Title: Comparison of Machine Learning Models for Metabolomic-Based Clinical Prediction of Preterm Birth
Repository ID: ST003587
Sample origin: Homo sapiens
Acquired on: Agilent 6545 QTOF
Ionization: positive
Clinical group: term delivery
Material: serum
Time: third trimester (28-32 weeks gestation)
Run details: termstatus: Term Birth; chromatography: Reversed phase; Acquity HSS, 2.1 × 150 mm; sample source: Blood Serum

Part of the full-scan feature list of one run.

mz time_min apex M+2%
253.155 3.68 3.3e2 -
142.976 3.69 4.8e2 -
70.513 3.70 3.3e2 -
303.141 3.70 1.4e3 -
344.157 3.70 1.3e3 -
184.097 3.70 1.0e3 -
253.105 3.70 8.6e2 -
272.185 3.70 5.8e2 -
283.166 3.70 5.7e2 -
172.097 3.70 4.4e2 -
197.128 3.70 4.2e2 -
158.095 3.70 3.7e2 -
89.008 3.71 4.7e2 -
238.105 3.72 8.3e2 -
56.964 3.72 3.7e2 -
131.551 3.72 7.8e2 -
217.099 3.72 5.7e2 -
300.201 3.72 5.4e2 -
112.075 3.72 5.1e2 -
338.133 3.72 3.5e2 -
99.028 3.73 7.7e2 -
242.033 3.73 6.2e2 -
127.041 3.73 6.0e2 -
259.114 3.73 5.5e2 -
130.030 3.73 1.8e3 -
180.578 3.73 1.7e3 -
90.023 3.73 1.5e3 -
142.054 3.73 1.3e3 -
136.046 3.73 1.2e3 -
160.064 3.73 1.1e3 -
102.032 3.73 9.5e2 -
230.106 3.73 7.6e2 -
206.088 3.73 6.9e2 -
335.157 3.73 6.6e2 -
241.016 3.73 6.2e2 -
99.080 3.73 6.1e2 -
272.118 3.73 5.8e2 -
151.059 3.73 5.4e2 -
114.055 3.73 5.4e2 -
156.138 3.73 4.8e2 -
297.093 3.73 4.5e2 -
203.066 3.73 4.4e2 -
107.966 3.73 4.0e2 -
111.037 3.73 3.8e2 -
271.053 3.73 3.7e2 -
200.164 3.74 2.0e3 -
169.085 3.74 1.2e3 -
192.073 3.74 7.5e2 -
142.544 3.74 5.4e2 -
122.545 3.74 4.2e2 -
130.531 3.74 3.8e2 -
249.070 3.74 1.1e3 -
151.075 3.74 6.9e2 -
187.096 3.75 8.5e2 -
243.054 3.75 7.9e2 -
333.177 3.75 3.2e2 -
653.361 3.76 6.3e2 -
365.177 3.76 5.6e2 -
193.094 3.76 4.9e2 -
90.976 3.76 5.0e2 -
352.221 3.77 6.2e2 -
269.099 3.77 4.0e2 -
330.178 3.77 1.7e3 -
245.099 3.78 9.9e2 -
277.095 3.78 5.1e2 -
499.251 3.78 4.0e2 -
239.139 3.78 1.3e3 -
319.135 3.78 1.0e3 -
154.086 3.78 5.3e2 -
211.143 3.78 4.5e2 -
111.968 3.78 3.4e2 -
343.031 3.79 1.6e3 -
140.107 3.79 9.9e2 -
133.539 3.79 8.0e2 -
155.107 3.79 5.7e2 -
91.006 3.79 4.0e2 -
446.225 3.79 3.6e2 -
185.079 3.79 1.3e3 -
205.106 3.79 5.0e2 -
283.166 3.79 4.7e2 -
237.110 3.80 9.2e2 -
226.112 3.80 8.8e2 -
388.183 3.81 8.2e2 -
617.314 3.81 4.9e2 -
236.089 3.81 4.3e2 -
193.084 3.81 1.1e3 -
432.209 3.81 3.9e2 -
168.101 3.82 6.9e2 -
283.114 3.82 5.8e2 -
344.157 3.82 5.1e2 -
156.102 3.82 5.0e2 -
125.107 3.82 4.3e2 -
556.309 3.82 4.3e2 -
410.228 3.82 3.6e2 -
205.084 3.82 1.6e3 -
171.113 3.82 1.1e3 -
484.260 3.82 4.0e2 -
68.993 3.83 1.7e3 -
144.102 3.83 7.5e2 -
174.058 3.83 6.7e2 -
295.129 3.83 5.8e2 -
197.128 3.83 5.0e2 -
501.266 3.83 4.1e2 -
97.065 3.83 3.7e2 -
102.091 3.83 1.2e3 -
158.154 3.83 9.4e2 -
240.121 3.83 4.7e2 -
139.075 3.83 4.7e2 -
160.052 3.84 8.7e2 -
197.078 3.84 1.6e3 -
169.133 3.84 1.3e3 -
111.080 3.84 5.3e2 -
100.998 3.84 3.8e2 -
246.170 3.85 1.4e3 -
182.035 3.85 1.1e3 -
361.172 3.85 7.6e2 -
291.132 3.85 7.5e2 -
146.059 3.85 5.0e2 -
360.188 3.85 3.8e2 -
177.052 3.85 3.4e2 -
483.256 3.86 1.5e3 -
505.301 3.86 1.1e3 -
294.132 3.86 1.0e3 -
243.083 3.86 5.3e2 -
281.134 3.86 3.4e2 -
490.251 3.86 3.3e2 -
215.089 3.87 9.4e2 -
295.078 3.87 5.8e2 -
484.274 3.88 1.4e3 -
524.282 3.88 5.1e2 -
125.986 3.88 1.3e3 -
89.940 3.89 3.5e2 -
138.091 3.89 1.2e3 -
224.163 3.89 6.9e2 -
224.096 3.89 4.2e2 -
242.175 3.90 1.7e3 -
250.084 3.90 1.3e3 -
180.100 3.90 9.9e2 -
91.504 3.90 6.7e2 -
123.117 3.90 3.5e2 -
171.065 3.91 1.1e3 -
191.044 3.91 4.6e2 -
273.064 3.91 3.6e2 -
299.145 3.91 7.3e2 -
104.536 3.91 5.0e2 -
134.547 3.91 4.2e2 -
215.029 3.91 4.1e2 -
151.074 3.91 3.8e2 -
330.178 3.92 1.2e3 -
208.095 3.92 1.1e3 -
197.127 3.92 4.0e2 -
258.206 3.92 3.7e2 -
91.006 3.92 3.5e2 -
213.073 3.92 3.2e2 -
179.128 3.93 6.0e2 -
107.966 3.93 3.7e2 -
144.102 3.93 1.3e3 -
125.107 3.93 8.3e2 -
96.960 3.93 3.4e2 -
445.229 3.94 1.9e3 -
147.042 3.94 1.4e3 -
191.029 3.94 8.5e2 -
295.132 3.94 7.0e2 -
521.295 3.94 5.8e2 -
88.039 3.94 4.3e2 -
190.084 3.94 3.8e2 -
225.159 3.94 2.2e3 -
289.125 3.94 1.2e3 -
125.541 3.94 6.6e2 -
182.115 3.94 4.0e2 -
280.122 3.94 3.5e2 -
223.144 3.94 3.4e2 -
214.007 3.95 2.2e3 -
101.020 3.95 1.0e3 -
338.193 3.95 5.8e2 -
146.055 3.95 5.8e2 -
105.033 3.95 5.7e2 -
194.118 3.95 1.6e3 -
123.081 3.95 1.4e3 -
344.227 3.95 1.1e3 -
121.535 3.95 5.0e2 -
206.013 3.95 4.7e2 -
128.070 3.95 4.7e2 -
246.127 3.95 3.6e2 -
176.068 3.96 1.5e3 -
255.170 3.96 1.3e3 -
247.079 3.96 8.0e2 -
124.076 3.96 7.5e2 -
409.203 3.96 5.8e2 -
256.116 3.96 5.7e2 -
488.272 3.96 3.7e2 -
320.125 3.97 4.7e2 -
89.008 3.97 4.5e2 -
263.074 3.97 1.8e3 -
170.081 3.97 9.2e2 -
202.048 3.97 7.0e2 -
303.131 3.97 4.5e2 -
345.177 3.98 1.0e3 -
303.190 3.98 6.5e2 -
269.185 3.98 4.0e2 -
